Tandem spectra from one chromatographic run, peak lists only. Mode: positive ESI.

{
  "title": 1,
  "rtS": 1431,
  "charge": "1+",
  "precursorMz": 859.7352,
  "data": [[184.0732,100.0],[385.2739,12.6],[386.2776,10.5],[124.9999,5.2],[455.1402,3.8],[674.6945,3.6],[570.5862,3.4],[561.9170,3.4],[593.6285,3.3],[111.1353,3.3],[465.8235,3.2],[379.4066,3.2],[559.7198,3.0],[336.7277,2.9],[689.2211,2.9],[550.5331,2.8],[93.1176,2.8],[114.0453,2.7]]
}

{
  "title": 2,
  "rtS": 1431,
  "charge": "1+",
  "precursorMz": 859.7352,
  "data": [[475.3082,100.0],[474.3915,93.4],[841.6942,42.4],[829.7102,24.0],[184.0726,22.1],[386.3577,12.6],[385.2937,10.9],[800.7258,9.0],[718.5612,8.0],[801.7175,5.4],[823.6781,5.0],[697.8401,3.8],[621.4987,3.2],[824.7549,3.2],[473.4861,2.9],[511.9995,2.7],[635.4733,2.4],[799.7794,2.2]]
}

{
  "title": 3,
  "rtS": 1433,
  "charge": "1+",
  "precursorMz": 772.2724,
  "data": [[221.0844,100.0],[225.0428,66.1],[149.0448,49.8],[239.0949,40.6],[281.0509,35.9],[299.0614,35.6],[295.1031,22.4],[207.0321,12.9],[355.0697,11.9],[184.0733,9.5],[167.0553,9.1],[147.0656,8.8],[369.1223,7.1],[209.0115,3.9],[285.0102,3.5],[313.1143,2.6],[227.0225,2.4],[341.0183,2.1]]
}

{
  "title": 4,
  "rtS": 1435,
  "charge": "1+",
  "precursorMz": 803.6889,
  "data": [[184.0368,100.0],[185.0247,20.0],[785.7350,16.9],[186.0360,7.5],[784.7461,5.6]]
}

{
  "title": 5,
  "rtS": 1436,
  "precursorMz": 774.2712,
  "data": [[184.0731,100.0],[221.0843,79.6],[225.0427,41.6],[149.0448,35.5],[239.0945,31.2],[295.1032,25.4],[222.0848,22.1],[223.0807,21.0],[299.0616,18.5],[281.0508,16.8],[297.1005,15.3],[369.1222,13.3],[371.1194,13.0],[226.0428,11.0],[283.0478,10.3],[296.1034,10.2],[227.0388,9.2],[240.0956,8.8]]
}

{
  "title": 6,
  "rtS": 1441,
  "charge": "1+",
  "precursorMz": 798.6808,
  "data": [[780.6435,100.0],[618.6144,22.3],[739.5890,18.1],[636.5661,7.5]]
}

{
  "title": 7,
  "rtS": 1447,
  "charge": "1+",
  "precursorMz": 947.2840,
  "data": [[929.8820,100.0],[864.7728,94.5],[888.6624,78.7],[641.3465,75.7],[858.5686,48.1],[848.7936,46.5],[849.6321,45.5],[837.7380,41.6],[909.4814,38.4],[910.9606,36.1],[897.6801,35.8],[850.7936,34.5],[835.6206,34.2],[938.6686,34.1],[861.4296,30.4],[881.5331,26.5],[843.6080,26.2],[890.0209,23.7]]
}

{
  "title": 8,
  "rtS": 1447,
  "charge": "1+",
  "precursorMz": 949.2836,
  "data": [[837.7247,100.0],[864.7330,95.3],[888.8566,51.5],[838.7208,51.1],[866.9548,31.9],[867.6759,31.0],[845.8452,23.4],[619.6933,22.8],[823.7963,17.5],[667.6896,17.1],[890.7155,16.4],[776.8397,15.5],[903.8213,15.1],[570.6255,14.7],[889.9542,13.6],[708.4930,13.4],[913.8281,13.0],[852.7536,12.1]]
}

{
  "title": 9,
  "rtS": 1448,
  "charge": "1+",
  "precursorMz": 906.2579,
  "data": [[184.0732,100.0],[355.0697,42.2],[221.0843,35.5],[359.0282,33.0],[341.0175,31.4],[356.0703,27.5],[149.0448,27.1],[225.0428,24.0],[299.0615,21.6],[281.0508,20.8],[185.0769,19.6],[360.0284,19.3],[342.0179,16.9],[285.0095,15.5],[239.0950,13.6],[429.0881,10.8],[430.0890,10.6],[282.0510,9.2]]
}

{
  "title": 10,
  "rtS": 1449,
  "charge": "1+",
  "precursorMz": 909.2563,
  "data": [[429.0236,100.0],[431.0228,97.8],[430.0944,97.2],[432.0368,58.7],[355.0234,55.5],[357.0027,50.2],[356.0392,45.1],[358.0432,22.5],[342.9915,22.4],[892.1443,19.6],[342.0584,19.5],[823.6824,18.2],[341.0059,16.6],[824.7485,14.0],[344.1044,11.3],[850.8311,11.2],[506.0932,10.9],[281.0705,10.6]]
}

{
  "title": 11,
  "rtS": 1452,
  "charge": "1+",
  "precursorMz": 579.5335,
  "data": [[579.5266,100.0],[239.1809,25.0],[267.2128,19.3],[123.0859,4.8],[137.0643,4.2],[249.1656,3.6],[221.1750,3.4],[151.0955,2.4],[165.1442,2.4],[125.1518,1.2],[179.1603,1.2],[323.3348,1.0],[139.1086,0.8],[297.2143,0.8],[341.3386,0.7],[325.2850,0.6],[193.1773,0.6],[285.3249,0.6]]
}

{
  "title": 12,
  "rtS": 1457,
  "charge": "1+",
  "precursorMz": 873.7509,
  "data": [[815.7281,100.0],[789.7433,63.1],[855.7575,46.1],[635.4178,41.9],[690.3464,27.9],[856.8101,23.6],[268.1794,19.1],[558.4417,14.6],[359.1401,12.0],[595.4968,11.8],[813.6285,11.1],[184.1679,11.0],[814.6638,10.0],[592.2196,9.9],[615.6713,8.1],[591.4781,7.8],[691.0127,7.7],[526.5300,7.6]]
}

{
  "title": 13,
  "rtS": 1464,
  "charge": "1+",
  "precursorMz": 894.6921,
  "data": [[184.0022,100.0],[834.6169,30.5],[894.6921,30.0],[836.6395,14.3],[835.5497,9.5],[608.5070,6.7],[526.3000,4.5],[711.6711,2.6],[184.9073,2.2],[876.8414,2.1]]
}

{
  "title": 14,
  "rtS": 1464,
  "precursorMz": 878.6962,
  "data": [[183.9919,100.0],[819.6832,24.8],[818.7321,11.2],[860.6613,4.4],[861.5999,4.1],[695.7095,4.1],[737.7218,2.7],[837.6736,2.7],[528.2933,2.6],[592.4442,2.4]]
}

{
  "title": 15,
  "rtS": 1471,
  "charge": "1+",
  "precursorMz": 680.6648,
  "data": [[662.5673,100.0],[622.5844,61.0],[604.6389,51.0],[422.4289,16.2],[644.7463,6.7],[624.3909,5.4],[245.2714,4.6],[382.4566,4.6],[671.8604,4.5],[663.5704,4.2],[620.5178,3.8],[460.4259,3.6],[664.3649,3.5],[658.5612,3.3],[617.5581,3.1],[523.5887,3.0],[512.5315,2.7],[651.6940,2.3]]
}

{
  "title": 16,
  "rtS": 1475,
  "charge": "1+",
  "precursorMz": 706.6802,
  "data": [[184.0738,100.0],[262.2528,75.9],[580.3648,73.7],[454.2207,65.0],[579.3602,46.3],[327.0727,44.9],[453.2183,34.4],[415.8422,31.5],[351.1564,25.4],[557.6880,24.9],[514.1037,23.9],[182.1240,23.2],[100.9873,22.9],[309.1144,22.7],[368.3743,22.6],[299.2267,20.8],[563.8458,20.5]]
}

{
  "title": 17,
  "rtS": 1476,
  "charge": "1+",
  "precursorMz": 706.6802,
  "data": [[648.5223,100.0],[580.4401,78.3],[630.5988,57.3],[688.6599,28.3],[579.4171,21.7],[454.1450,18.1],[689.6134,12.2],[646.7350,8.3],[453.2451,7.8],[339.1770,7.5],[337.2330,6.4],[467.4305,5.2],[581.5021,5.0],[601.5677,4.9],[439.3901,4.7],[184.1173,4.5],[671.7264,4.4],[698.3901,4.1]]
}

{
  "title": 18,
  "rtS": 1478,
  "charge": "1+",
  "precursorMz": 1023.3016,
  "data": [[979.7328,100.0],[983.9506,56.2],[979.0775,51.8],[706.9026,32.5],[909.6266,30.2],[860.0933,29.0],[853.6186,28.0],[837.5989,27.5],[963.6490,27.3],[941.5657,27.1],[717.5228,26.0],[938.3105,25.3],[1006.0063,24.2],[892.9844,22.4],[852.5510,15.8],[840.5879,15.0],[950.0973,14.4]]
}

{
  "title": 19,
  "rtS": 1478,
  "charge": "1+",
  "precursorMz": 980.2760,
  "data": [[299.0614,100.0],[355.0698,99.8],[221.0844,96.0],[281.0509,94.8],[149.0448,90.7],[359.0281,87.4],[341.0178,82.2],[225.0429,68.0],[415.0366,48.8],[239.0949,35.9],[285.0093,35.4],[429.0893,29.0],[400.9846,19.3],[344.9763,19.1],[167.0554,13.5],[147.0655,13.0],[207.0324,12.7],[266.9990,12.1]]
}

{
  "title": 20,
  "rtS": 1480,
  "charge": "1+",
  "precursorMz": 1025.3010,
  "data": [[464.5546,100.0],[763.0458,58.5],[681.5358,57.6],[910.0458,50.2],[982.7490,47.2],[311.1711,46.2],[1006.9878,45.7],[776.7412,45.3],[1007.9559,44.6],[430.1953,37.2],[936.8403,36.2],[967.8026,35.6],[854.0661,35.0],[463.3548,33.6],[902.9875,25.8],[967.0531,23.3],[942.8180,23.2],[484.4066,23.0]]
}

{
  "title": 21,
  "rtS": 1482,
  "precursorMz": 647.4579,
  "data": [[647.4506,100.0],[441.2985,57.5],[591.4247,17.8],[385.2043,6.9],[347.1921,4.1],[628.7772,2.8],[629.7048,2.2],[442.2739,2.1],[535.4866,1.3],[329.1726,1.3]]
}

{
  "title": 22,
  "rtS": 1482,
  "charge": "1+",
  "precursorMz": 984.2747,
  "data": [[431.1851,100.0],[281.1623,60.6],[283.1249,53.0],[505.1251,49.5],[433.1190,46.9],[430.0756,41.5],[504.2170,41.3],[506.2028,40.2],[282.1129,39.6],[429.0858,38.4],[503.2245,34.5],[432.1276,31.1],[507.2396,31.1],[343.0771,26.5],[299.1332,26.0],[967.2816,24.2],[355.0663,24.1],[341.1329,23.5]]
}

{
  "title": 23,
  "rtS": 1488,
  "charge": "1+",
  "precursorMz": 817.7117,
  "data": [[183.9947,100.0],[799.6411,16.4],[184.9891,12.9],[185.9760,4.2],[693.6638,2.6],[757.5146,2.1],[758.6200,2.1]]
}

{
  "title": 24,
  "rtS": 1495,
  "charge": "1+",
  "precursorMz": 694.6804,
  "data": [[676.6195,100.0],[636.6479,76.9],[618.7225,65.5],[694.6885,33.0],[309.3234,5.8],[677.5488,4.6],[311.3477,4.5],[570.4168,4.1],[609.3838,3.6],[438.4148,3.3],[339.3662,3.1],[422.4842,2.6],[639.6725,2.4],[326.3364,2.4],[429.1666,2.3],[595.3293,2.3],[658.7029,2.2],[642.6788,2.1]]
}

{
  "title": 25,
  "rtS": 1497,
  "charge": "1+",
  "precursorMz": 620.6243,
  "data": [[602.5735,100.0],[601.6323,93.8],[265.2135,59.6],[264.2261,55.2],[266.2075,20.4],[589.6377,14.0],[590.6036,13.9],[251.1849,12.4],[250.2010,11.6],[282.2173,7.1],[283.2122,6.0],[355.3469,5.2],[354.3094,4.7],[252.1912,4.1],[600.7827,4.0],[284.3022,3.3],[253.1888,2.0]]
}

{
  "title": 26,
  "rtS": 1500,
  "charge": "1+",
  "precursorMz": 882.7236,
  "data": [[184.0261,100.0],[823.6418,19.8],[184.9967,11.2],[822.6346,8.9],[824.7698,5.4],[699.7369,4.9],[599.5273,4.6],[186.0156,4.0],[864.8263,3.8],[600.6471,3.2],[863.7949,2.5],[595.6224,2.4],[601.5466,2.1]]
}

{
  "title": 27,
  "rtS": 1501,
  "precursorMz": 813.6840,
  "data": [[184.0600,100.0],[476.4354,91.7],[477.4300,82.6],[795.7516,40.2],[337.2956,16.4],[338.3285,10.8],[753.6476,9.2],[794.8180,7.6],[475.4488,7.2],[474.4120,6.8],[796.7188,5.0],[557.5082,3.4],[672.5158,3.4],[754.6652,3.3],[728.6016,2.8],[628.6861,2.7],[448.4740,2.3]]
}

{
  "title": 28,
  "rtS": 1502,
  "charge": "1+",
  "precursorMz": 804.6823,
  "data": [[184.0665,100.0],[745.5681,27.8],[787.7581,17.3],[680.6910,10.1],[746.6104,6.5],[786.7779,5.9],[621.5486,5.1],[744.8870,4.6],[619.6323,3.5],[495.5312,2.6],[547.5623,2.6],[185.0610,2.5],[575.6340,2.5],[681.7862,2.4],[573.5273,2.1],[663.6875,2.0],[785.9646,2.0]]
}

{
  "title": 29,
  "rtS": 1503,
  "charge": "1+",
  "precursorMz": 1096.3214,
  "data": [[1079.2909,100.0],[1080.0492,69.7],[1012.3931,52.7],[1078.5709,43.4],[1006.9485,35.0],[933.4951,33.8],[641.5286,31.2],[1040.0287,27.8],[786.6959,27.0],[428.5269,26.4],[787.4219,22.8],[996.2638,20.4],[751.5241,19.5],[1016.6969,18.6],[1036.9071,17.1],[693.7620,16.7],[902.8777,16.2],[957.2802,15.5]]
}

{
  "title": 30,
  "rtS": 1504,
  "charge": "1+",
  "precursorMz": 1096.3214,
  "data": [[814.5969,100.0],[1037.6200,84.3],[1078.2198,83.7],[751.6097,72.0],[786.6504,65.8],[1036.8246,62.9],[1014.0090,58.2],[787.7427,55.5],[1038.7932,52.7],[788.6271,51.7],[838.8561,43.1],[1079.1091,41.6],[857.9976,41.2],[1008.0194,40.5],[831.7109,39.2],[1075.9240,38.4],[770.6714,37.4],[806.5879,32.8]]
}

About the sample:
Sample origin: Homo sapiens
Mass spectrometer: LTQ Velos ETD
Material: blood plasma
Clinical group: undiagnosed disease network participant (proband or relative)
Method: LC-MS/MS lipidomics positive mode
Dataset: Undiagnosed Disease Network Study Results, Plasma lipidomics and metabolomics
